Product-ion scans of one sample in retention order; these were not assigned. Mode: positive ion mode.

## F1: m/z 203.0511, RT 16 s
{203.050, 999};{132.098, 48};{156.064, 47};{161.031, 32};{110.076, 29};
{109.040, 28};{143.028, 23};{86.097, 22};{173.028, 22};{140.055, 20};
{128.065, 19};{137.046, 18};{114.041, 17};{131.120, 17};{146.028, 17};
{197.111, 17};{130.123, 13};{142.049, 13}

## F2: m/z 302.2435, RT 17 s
{243.169, 999};{302.242, 485};{184.064, 306};{244.173, 170};{199.143, 61};
{215.176, 61};{185.091, 56};{186.073, 45};{184.098, 38};{104.109, 34};
{286.140, 31};{197.162, 31};{156.105, 30};{300.124, 28};{300.148, 26};
{118.085, 24};{158.118, 23};{156.084, 21}

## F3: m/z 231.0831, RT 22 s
{231.085, 999};{114.065, 159};{143.086, 87};{185.107, 87};{100.077, 72};
{212.098, 66};{189.112, 61};{196.053, 59};{229.153, 57};{86.991, 56};
{164.064, 54};{213.985, 54};{116.065, 53};{229.057, 53};{189.982, 51};
{154.934, 49};{196.106, 49};{213.127, 46};{88.085, 44};{128.067, 44};
{151.144, 44};{156.062, 44};{197.051, 44};{197.093, 44};{212.179, 44};
{107.034, 43};{172.105, 43};{186.118, 43}

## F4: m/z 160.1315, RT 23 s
{160.131, 999};{141.963, 57};{113.967, 37};{116.070, 37};{131.975, 37};
{133.991, 31};{119.032, 30};{97.969, 27};{96.044, 26};{116.033, 26};
{151.043, 25};{120.065, 24};{140.948, 24};{158.038, 24};{100.075, 23};
{115.981, 21};{125.069, 21};{143.123, 21};{113.020, 20};{151.008, 20};
{114.073, 19};{142.047, 19};{115.072, 18};{128.934, 18};{142.096, 18};
{144.068, 17}

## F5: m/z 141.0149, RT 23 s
{141.016, 999};{90.948, 79};{113.959, 74};{87.947, 61};{102.140, 61};
{112.037, 59};{123.010, 57};{78.035, 53};{112.086, 53};{97.067, 49};
{129.026, 49};{97.972, 47};{122.017, 45};{115.006, 40};{116.972, 40}

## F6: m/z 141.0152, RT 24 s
{141.015, 999};{97.969, 122};{131.972, 94};{129.987, 79};{113.955, 76};
{81.042, 69};{112.036, 69};{90.938, 64};{122.024, 64};{94.028, 61};
{96.064, 61};{114.053, 61};{98.059, 54};{123.059, 41};{124.041, 41};
{96.943, 36}

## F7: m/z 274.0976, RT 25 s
{193.003, 999};{174.991, 414};{211.016, 354};{112.079, 265};{142.047, 186};
{156.981, 175};{190.965, 175};{114.064, 168};{162.965, 153};{228.094, 153};
{197.086, 149};{126.092, 130};{150.024, 127};{84.078, 123};{272.135, 123};
{175.107, 116};{234.026, 116};{169.047, 112};{188.067, 112};{206.974, 112};
{212.087, 112};{238.069, 112};{229.119, 108};{162.038, 104};{195.029, 104};
{116.074, 101};{256.148, 101};{215.975, 97}

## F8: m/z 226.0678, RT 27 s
{226.069, 999};{163.058, 240};{111.989, 106};{120.047, 98};{145.011, 90};
{219.068, 90};{130.084, 87};{154.089, 79};{180.075, 79};{167.036, 74};
{181.008, 74};{209.079, 74};{147.049, 69};{91.034, 66};{111.080, 66};
{167.064, 66};{181.093, 66};{175.036, 61};{113.958, 58};{166.051, 58};
{196.058, 58};{129.032, 55};{98.062, 48};{181.072, 48};{210.109, 42};
{160.967, 40};{182.041, 40};{209.132, 40}

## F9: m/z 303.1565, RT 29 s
{114.066, 999};{152.071, 892};{286.138, 892};{284.119, 749};{193.057, 696};
{129.104, 660};{243.174, 660};{181.097, 607};{229.024, 607};{285.145, 607};
{156.101, 589};{265.022, 589};{266.138, 589};{171.110, 571};{287.043, 571};
{210.017, 517};{182.981, 500};{198.090, 500};{301.132, 500};{245.008, 482};
{283.092, 482};{301.097, 482};{176.085, 464};{99.043, 446};{268.203, 446};
{278.020, 446};{130.084, 428};{142.048, 428}

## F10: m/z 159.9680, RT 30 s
{159.970, 999};{97.968, 488};{142.053, 338};{144.063, 233};{156.015, 225};
{96.040, 210};{141.959, 203};{124.038, 195};{142.095, 195};{133.056, 188};
{131.972, 165};{88.967, 158};{115.974, 128};{128.950, 113};{132.972, 90}

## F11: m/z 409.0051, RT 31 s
{290.975, 999};{308.991, 681};{190.963, 630};{172.950, 348};{162.966, 221};
{307.977, 209};{325.998, 194};{289.001, 185};{291.019, 179};{191.000, 173};
{231.084, 157};{307.002, 157};{288.982, 154};{163.976, 145};{309.996, 127};
{296.227, 121};{291.051, 118};{391.055, 118};{225.979, 112};{150.992, 109};
{208.974, 109};{213.984, 109};{261.069, 106};{272.972, 106};{289.058, 106};
{160.956, 97};{209.972, 97};{290.941, 97}

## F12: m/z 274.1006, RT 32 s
{174.991, 999};{193.000, 804};{156.981, 531};{211.012, 295};{112.073, 286};
{208.972, 173};{256.081, 119};{195.016, 110};{265.053, 110};{209.005, 101};
{255.042, 94};{131.050, 91};{227.108, 91};{98.054, 88};{122.059, 88};
{122.102, 88};{213.983, 88};{256.114, 88};{144.062, 85};{272.116, 85};
{225.114, 82};{153.052, 79};{187.061, 79};{114.063, 75};{144.960, 75};
{255.073, 75};{163.040, 72};{210.080, 72}

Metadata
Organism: Mus musculus
Instrument: maXis
Study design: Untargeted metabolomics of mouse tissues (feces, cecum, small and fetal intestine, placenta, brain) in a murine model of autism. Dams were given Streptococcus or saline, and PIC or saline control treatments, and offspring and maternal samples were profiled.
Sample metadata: material: feces; treatment: Streptococcus with saline
Data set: CalTech murine model autism study
Repository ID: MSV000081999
